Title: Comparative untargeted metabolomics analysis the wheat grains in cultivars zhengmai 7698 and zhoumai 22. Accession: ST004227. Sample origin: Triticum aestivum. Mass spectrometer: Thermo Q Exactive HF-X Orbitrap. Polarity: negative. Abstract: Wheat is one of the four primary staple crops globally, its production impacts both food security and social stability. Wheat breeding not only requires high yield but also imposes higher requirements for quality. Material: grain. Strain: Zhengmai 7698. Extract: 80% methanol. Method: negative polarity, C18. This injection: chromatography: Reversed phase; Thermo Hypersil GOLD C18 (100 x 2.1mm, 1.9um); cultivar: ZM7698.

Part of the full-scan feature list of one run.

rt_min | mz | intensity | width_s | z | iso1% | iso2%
9.60 | 1220.2051 | 1.5e6 | 10 | 1 | 41 | -
9.60 | 819.5600 | 1.3e6 | 15 | - | - | -
9.60 | 666.2778 | 1.1e6 | 7 | - | - | -
9.60 | 734.2654 | 1.1e6 | 6 | - | - | -
9.61 | 378.3013 | 5.3e6 | 5 | 1 | 24 | -
9.61 | 1016.2432 | 4.6e6 | 9 | 1 | 40 | 15
9.61 | 1084.2301 | 3.3e6 | 9 | 1 | 39 | 15
9.61 | 1152.2175 | 2.2e6 | 9 | - | - | -
9.61 | 491.3225 | 1.9e6 | 4 | - | - | -
9.61 | 221.6398 | 1.4e6 | 6 | - | - | -
9.61 | 678.3787 | 1.3e6 | 11 | - | - | -
9.61 | 323.2591 | 1.3e6 | 5 | - | - | -
9.61 | 976.5855 | 1.1e6 | 15 | - | - | -
9.61 | 652.6252 | 1.1e6 | 5 | - | - | -
9.62 | 680.6202 | 5.8e6 | 6 | 1 | 40 | 13
9.62 | 626.5732 | 2.7e6 | 6 | 1 | 34 | -
9.62 | 522.2840 | 2.3e6 | 6 | 1 | 28 | -
9.62 | 1001.7413 | 1.8e6 | 6 | 1 | 30 | -
9.62 | 726.6258 | 1.5e6 | 6 | 1 | 47 | -
9.62 | 584.5262 | 1.2e6 | 4 | - | - | -
9.62 | 480.3418 | 1.1e6 | 8 | - | - | -
9.63 | 453.2649 | 4.8e6 | 5 | 1 | 33 | -
9.63 | 457.3326 | 3.2e6 | 4 | 1 | 27 | -
9.63 | 109.5126 | 2.8e6 | 12 | - | - | -
9.63 | 817.6247 | 2.5e6 | 7 | 1 | 42 | -
9.63 | 109.5150 | 1.7e6 | 12 | - | - | -
9.63 | 109.6240 | 1.6e6 | 12 | - | - | -
9.63 | 601.5248 | 1.2e6 | 7 | - | - | -
9.63 | 407.1876 | 1.1e6 | 10 | - | - | -
9.63 | 493.3717 | 1.1e6 | 6 | - | - | -
9.63 | 698.6304 | 1.0e6 | 7 | 1 | 53 | -
9.64 | 1054.6017 | 6.5e6 | 19 | - | - | -
9.64 | 948.2557 | 6.0e6 | 9 | - | - | -
9.64 | 677.3754 | 3.3e6 | 11 | - | - | -
9.64 | 818.5563 | 2.8e6 | 14 | - | - | -
9.64 | 659.3655 | 2.3e6 | 14 | - | - | -
9.64 | 397.1352 | 2.1e6 | 12 | - | - | -
9.64 | 1039.5795 | 1.9e6 | 5 | 1 | 85 | 24
9.64 | 975.5820 | 1.8e6 | 18 | - | - | -
9.64 | 417.3376 | 1.8e6 | 4 | 1 | 29 | -
